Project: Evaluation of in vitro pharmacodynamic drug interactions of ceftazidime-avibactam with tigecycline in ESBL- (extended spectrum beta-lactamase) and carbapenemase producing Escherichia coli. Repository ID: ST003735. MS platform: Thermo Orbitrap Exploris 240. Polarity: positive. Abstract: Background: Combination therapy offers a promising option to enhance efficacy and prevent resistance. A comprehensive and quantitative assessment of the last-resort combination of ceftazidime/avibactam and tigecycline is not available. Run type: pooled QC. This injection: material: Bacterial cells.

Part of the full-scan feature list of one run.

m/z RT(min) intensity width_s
151.0552 6.10 1.1e6 13
106.0485 6.10 9.8e5 11
519.2554 6.10 7.4e5 11
151.0645 6.10 5.4e5 10
330.2020 6.11 4.2e6 7
102.0548 6.11 3.4e6 13
151.0575 6.11 2.4e6 11
61.0105 6.11 2.3e6 12
667.3770 6.11 1.4e6 8
613.2980 6.11 1.3e6 4
657.3244 6.11 1.2e6 7
316.1976 6.11 1.2e6 6
400.1863 6.11 1.1e6 7
508.2793 6.11 7.3e5 6
511.2190 6.11 6.5e5 14
663.3700 6.13 1.0e6 5
505.2762 6.13 9.7e5 6
226.0821 6.13 6.7e5 13
352.0204 6.13 5.8e5 6
70.0638 6.15 3.0e6 18
70.0650 6.15 2.7e6 13
150.0609 6.15 2.6e6 10
593.3258 6.15 2.4e6 5
287.1731 6.15 2.3e6 7
211.1440 6.15 2.0e6 7
183.1491 6.15 1.7e6 6
251.1137 6.15 1.3e6 10
615.3701 6.15 1.1e6 5
609.2997 6.15 8.1e5 4
197.1282 6.15 7.0e5 7
403.2549 6.15 6.9e5 6
71.5445 6.15 5.9e5 5
122.0810 6.16 5.2e6 30
308.1577 6.16 5.1e6 6
470.2968 6.16 3.1e6 8
491.2499 6.16 2.6e6 7
645.3807 6.16 1.7e6 7
511.3234 6.16 1.5e6 7
556.3334 6.16 1.3e6 9
245.1494 6.16 1.2e6 8
481.2052 6.16 7.1e5 10
302.2070 6.16 6.5e5 7
527.1930 6.16 6.2e5 9
400.2187 6.18 2.4e6 13
150.0630 6.18 1.4e6 9
352.1864 6.18 1.3e6 7
527.2818 6.18 9.5e5 7
132.1043 6.18 5.7e5 7
313.1213 6.19 1.1e6 6
185.1283 6.19 9.5e5 9
465.2315 6.19 8.2e5 9
443.2496 6.21 4.5e6 13
157.1333 6.21 2.6e6 9
490.2404 6.21 2.1e6 21
60.0555 6.21 9.1e5 3
659.3963 6.21 5.6e5 7
419.1446 6.22 2.0e6 7
457.2653 6.22 1.8e6 25
588.3593 6.24 1.1e6 6
369.2494 6.24 7.9e5 9
733.4332 6.25 8.4e5 6
599.3753 6.25 7.9e5 6
586.3633 6.25 6.8e5 12
433.2764 6.25 6.7e5 5
203.1439 6.25 6.4e5 7
396.2104 6.25 5.5e5 7
60.0555 6.27 3.2e6 5
473.2824 6.28 8.9e5 7
209.1282 6.30 1.8e6 12
555.2441 6.30 1.1e6 17
508.2872 6.30 8.0e5 7
227.1520 6.30 6.7e5 8
436.2162 6.30 6.3e5 12
452.1902 6.30 6.0e5 14
414.2344 6.32 3.9e6 10
419.2609 6.32 1.8e6 9
456.2083 6.32 9.0e5 6
431.2495 6.32 7.4e5 8
399.2234 6.32 5.8e5 13
449.2390 6.33 5.7e6 12
585.3598 6.33 2.6e6 10
200.1028 6.33 1.8e6 15
296.1794 6.33 1.7e6 19
359.1445 6.33 1.5e6 6
683.3711 6.33 8.3e5 17
487.1946 6.33 8.0e5 14
582.3237 6.35 2.8e6 8
90.0548 6.35 1.7e6 6
215.1454 6.35 1.1e6 10
102.0548 6.35 6.2e5 12
120.0806 6.36 5.1e6 60
122.0810 6.36 5.0e6 6
320.1713 6.36 4.5e6 6
187.1439 6.36 3.7e6 5
226.1297 6.36 3.4e6 6
441.2339 6.36 2.5e6 18
172.0967 6.36 2.1e6 7
191.1178 6.36 9.5e5 6
645.4171 6.36 5.3e5 6
491.2496 6.38 4.0e6 7
145.1082 6.38 3.8e6 7
243.1336 6.38 2.9e6 17
130.0497 6.38 2.0e6 9
741.3990 6.38 1.4e6 6
233.1404 6.38 1.1e6 10
444.2447 6.38 9.9e5 9
361.2096 6.38 9.6e5 6
157.0969 6.38 9.2e5 6
472.2758 6.38 9.0e5 7
217.1428 6.38 7.6e5 11
471.2207 6.38 6.8e5 15
757.3728 6.38 5.8e5 6
398.1683 6.39 6.3e6 6
382.1944 6.39 5.9e6 6
719.4172 6.39 4.8e6 6
574.3437 6.39 3.3e6 8
380.1925 6.39 2.3e6 8
74.0599 6.39 2.0e6 7
638.3386 6.39 1.3e6 6
288.1914 6.39 9.6e5 19
212.0374 6.39 9.0e5 6
415.2657 6.39 7.9e5 6
197.1282 6.39 6.9e5 8
217.1459 6.39 6.3e5 11
133.1050 6.41 2.2e6 27
592.3543 6.41 9.9e5 6
215.1328 6.41 9.4e5 23
74.0586 6.41 6.8e5 12
554.3176 6.41 6.4e5 16
281.1492 6.42 3.5e6 7
234.1464 6.42 1.7e6 11
238.1071 6.42 7.2e5 7
188.1473 6.42 6.0e5 13
122.0810 6.44 4.5e6 11
255.1312 6.44 3.0e6 10
126.0772 6.44 1.4e6 6
271.1051 6.44 1.1e6 10
397.2553 6.44 7.2e5 15
97.0759 6.44 6.5e5 13
366.2020 6.45 1.1e6 6
499.2755 6.45 9.9e5 10
488.2530 6.48 7.4e5 19
414.1663 6.48 6.7e5 6
346.1968 6.50 1.2e6 14
354.1423 6.50 8.6e5 9
419.2496 6.50 8.1e5 8
387.2599 6.50 7.4e5 7
530.3175 6.50 6.5e5 23
456.2447 6.52 1.3e6 8
313.1213 6.52 1.0e6 6
462.2319 6.52 1.0e6 7
415.2547 6.52 8.4e5 8
556.3332 6.52 7.7e5 10
478.2057 6.52 5.9e5 10
521.2711 6.53 1.7e6 6
148.0966 6.53 1.3e6 18
376.1861 6.55 2.1e6 8
416.1788 6.55 1.3e6 6
432.1527 6.55 9.3e5 6
598.3183 6.55 6.7e5 10
199.1076 6.56 8.3e5 10
331.1972 6.58 3.9e6 6
412.1822 6.58 1.8e6 6
214.1548 6.58 7.6e5 13
369.1532 6.58 7.4e5 6
448.2760 6.59 2.0e6 5
245.1605 6.59 1.6e6 6
529.2611 6.59 1.1e6 6
455.2495 6.59 1.0e6 7
353.1791 6.59 1.0e6 7
118.0680 6.59 8.6e5 5
241.1545 6.59 7.5e5 21
529.2971 6.61 3.1e6 7
500.3073 6.61 5.9e5 13
421.2653 6.62 2.6e6 6
83.0490 6.62 1.2e6 6
518.3177 6.62 1.2e6 12
403.2547 6.62 8.7e5 6
435.2806 6.62 8.6e5 6
286.1758 6.64 6.2e6 15
130.0860 6.64 4.4e6 7
326.1682 6.64 3.0e6 6
342.1422 6.64 2.1e6 6
119.0830 6.64 1.6e6 9
338.1682 6.64 9.6e5 20
82.0650 6.64 6.6e5 6
433.2650 6.64 5.6e5 6
377.2391 6.64 5.6e5 5
477.2913 6.64 5.5e5 6
308.1576 6.66 1.0e6 7
245.1493 6.66 8.9e5 28
661.3757 6.66 8.8e5 5
476.2236 6.66 8.5e5 5
324.1315 6.66 8.4e5 7
516.3022 6.66 6.8e5 7
316.1863 6.67 6.5e6 30
123.1028 6.67 4.2e6 12
118.0889 6.67 3.3e6 7
401.1550 6.67 1.4e6 5
359.1445 6.67 1.3e6 7
380.1789 6.67 1.0e6 4
313.1326 6.67 9.0e5 10
76.0940 6.69 2.5e6 7
118.0900 6.69 1.7e6 8
429.2703 6.69 1.4e6 5
228.4167 6.69 7.1e5 27
118.0920 6.69 7.0e5 12
118.0697 6.69 6.9e5 5
340.1839 6.69 5.8e5 10
403.1397 6.69 5.8e5 6
84.0806 6.69 5.5e5 17
318.2019 6.70 4.6e6 11
118.0839 6.70 3.3e6 4
156.0765 6.70 1.2e6 7
383.2399 6.70 1.2e6 7
118.1041 6.70 9.4e5 10
475.2215 6.70 8.6e5 6
300.2026 6.72 3.7e6 9
553.3336 6.72 2.1e6 22
178.0860 6.72 1.4e6 6
366.1267 6.72 1.2e6 5
683.3710 6.72 9.0e5 11
312.1662 6.72 8.8e5 9
344.1448 6.73 4.3e6 6
459.2080 6.73 2.7e6 5
72.0891 6.73 5.9e5 4
484.2871 6.75 2.9e6 8
305.1128 6.75 1.4e6 5
600.3340 6.75 1.0e6 8
483.1690 6.75 8.3e5 5
257.1493 6.75 8.1e5 6
198.1235 6.76 4.9e6 9
73.0840 6.76 4.6e6 5
272.1602 6.76 2.8e6 9
181.0970 6.76 1.3e6 9
399.2347 6.76 5.7e5 7
350.1703 6.78 8.9e5 9
116.0642 6.79 2.0e6 15
116.0628 6.79 1.6e6 13
171.1127 6.79 1.4e6 5
282.1420 6.79 1.3e6 6
375.2236 6.79 1.2e6 5
298.1159 6.79 5.5e5 6
292.1652 6.81 4.9e6 7
260.1602 6.81 4.2e6 6
519.2529 6.81 2.8e6 6
535.2271 6.81 1.4e6 6
116.1031 6.81 1.1e6 9
516.2179 6.81 1.1e6 5
74.0784 6.81 1.1e6 12
116.0365 6.81 6.9e5 10
431.2496 6.81 6.4e5 9
70.0729 6.81 5.9e5 11
228.1452 6.82 4.8e6 6
461.2600 6.82 4.8e6 6
116.0872 6.82 4.2e6 6
200.1140 6.82 2.6e6 6
275.2074 6.82 1.8e6 12
376.1898 6.82 1.5e6 6
514.1714 6.82 1.3e6 6
199.1439 6.82 1.3e6 5
296.1578 6.82 1.2e6 5
116.0803 6.82 1.2e6 6
401.1550 6.82 8.4e5 4
483.2422 6.82 6.0e5 4
274.1759 6.84 5.7e6 5
330.2019 6.84 3.5e6 6
116.0529 6.84 2.7e6 10
116.0770 6.84 2.3e6 4
116.0656 6.84 1.9e6 9
116.0370 6.84 1.8e6 7
223.1075 6.84 1.1e6 7
399.1082 6.84 1.1e6 7
131.0813 6.84 7.9e5 12
211.1049 6.84 7.9e5 6
570.3238 6.84 5.9e5 10
366.2132 6.84 5.7e5 34
286.2121 6.86 4.3e6 7
365.1790 6.86 2.7e6 6
313.1326 6.86 8.9e5 7
555.3127 6.86 8.7e5 11
633.3803 6.86 7.5e5 5
117.0674 6.87 5.3e6 14
70.0634 6.87 1.8e6 5
412.1896 6.87 1.4e6 6
381.1531 6.87 1.0e6 9
68.0493 6.87 8.8e5 10
417.2337 6.87 8.2e5 6
148.0603 6.87 8.0e5 8
142.0861 6.87 7.4e5 19
640.3542 6.89 5.6e6 5
318.1444 6.89 5.5e6 9
398.1683 6.89 4.5e6 6
213.1595 6.89 4.1e6 5
741.3992 6.89 4.0e6 5
702.4020 6.89 3.8e6 6
572.3282 6.89 3.8e6 7
475.2758 6.89 2.9e6 6
677.3495 6.89 1.0e6 5
561.2910 6.89 9.7e5 4
645.4167 6.89 6.7e5 6
592.3540 6.89 6.7e5 7
303.1311 6.89 5.4e5 8
185.1647 6.90 1.6e6 5
228.4177 6.90 1.3e6 10
361.2095 6.90 1.1e6 6
182.0810 6.90 1.0e6 7
517.2976 6.90 9.0e5 6
86.0948 6.90 7.4e5 6
724.3839 6.90 5.5e5 6
717.4019 6.92 5.4e6 5
118.0745 6.92 4.7e6 16
458.1917 6.92 3.0e6 6
143.1177 6.92 1.9e6 12
746.4271 6.92 9.1e5 5
348.1583 6.92 5.9e5 11
638.3392 6.92 5.5e5 6
700.3863 6.93 1.3e6 5
739.3833 6.93 1.2e6 4
71.0620 6.93 7.2e5 13
400.2550 6.93 5.7e5 7
715.3858 6.95 5.4e6 4
162.1116 6.95 2.1e6 6
271.1286 6.95 1.2e6 5
396.1527 6.95 1.2e6 5
515.2814 6.95 8.1e5 5
359.1940 6.95 7.5e5 6
380.1788 6.96 4.5e6 5
346.1969 6.96 2.7e6 6
116.0877 6.96 2.5e6 9
570.3123 6.96 1.7e6 6
744.4127 6.96 1.4e6 6
636.3256 6.96 8.5e5 5
503.2705 6.98 7.6e5 5
425.1793 6.98 5.5e5 23
409.2054 6.99 1.8e6 13
240.1341 6.99 1.7e6 8
442.1968 6.99 1.3e6 5
195.0874 7.01 1.9e6 10
366.1768 7.01 1.9e6 6
275.1236 7.01 1.8e6 6
451.2183 7.01 1.1e6 5
513.2371 7.01 9.5e5 6
240.1170 7.01 6.1e5 24
469.2036 7.01 5.4e5 10
237.0868 7.02 5.9e6 11
507.2443 7.02 1.4e6 19
187.1076 7.04 2.8e6 23
495.2445 7.04 2.2e6 6
400.2187 7.04 1.9e6 9
116.0536 7.04 1.4e6 13
100.0756 7.04 9.8e5 63
431.2496 7.04 6.9e5 14
177.1021 7.04 6.0e5 6
281.1605 7.07 2.4e6 8
509.2602 7.07 1.1e6 5
491.2529 7.07 8.9e5 6
122.0809 7.09 5.6e6 42
378.1691 7.09 4.4e6 6
267.1337 7.09 1.5e6 6
599.3390 7.09 1.3e6 14
246.1446 7.09 1.3e6 6
374.1920 7.09 6.4e5 6
443.2612 7.09 5.4e5 5
382.1970 7.10 3.5e6 8
317.1816 7.10 5.6e5 7
217.1181 7.12 1.2e6 15
459.2557 7.12 6.0e5 6
118.0849 7.12 5.6e5 7
310.1758 7.12 5.5e5 11
104.0527 7.13 2.0e6 6
302.1819 7.13 1.1e6 6
566.2924 7.13 1.0e6 6
173.0919 7.13 9.0e5 6
477.2370 7.13 8.5e5 11
470.2605 7.13 8.1e5 7
417.1798 7.13 6.2e5 6
339.1658 7.13 6.1e5 6
334.1969 7.13 6.0e5 6
272.1966 7.15 6.0e6 7
496.2872 7.15 1.7e6 10
230.0922 7.15 1.1e6 14
399.2347 7.16 4.8e6 7
358.1606 7.16 1.8e6 5
371.2284 7.16 1.4e6 6
489.2550 7.16 1.0e6 15
356.1449 7.16 8.2e5 6
313.1214 7.18 1.9e6 6
463.2159 7.18 1.3e6 9
143.1177 7.19 3.0e6 6
171.1127 7.19 1.1e6 7
513.2814 7.21 3.7e6 10
523.2392 7.21 1.2e6 6
321.1683 7.21 9.3e5 7
280.1311 7.23 2.1e6 5
557.2599 7.24 5.8e6 5
70.0638 7.24 3.2e6 7
220.1308 7.24 1.4e6 9
301.1154 7.24 9.9e5 6
71.0683 7.24 9.6e5 16
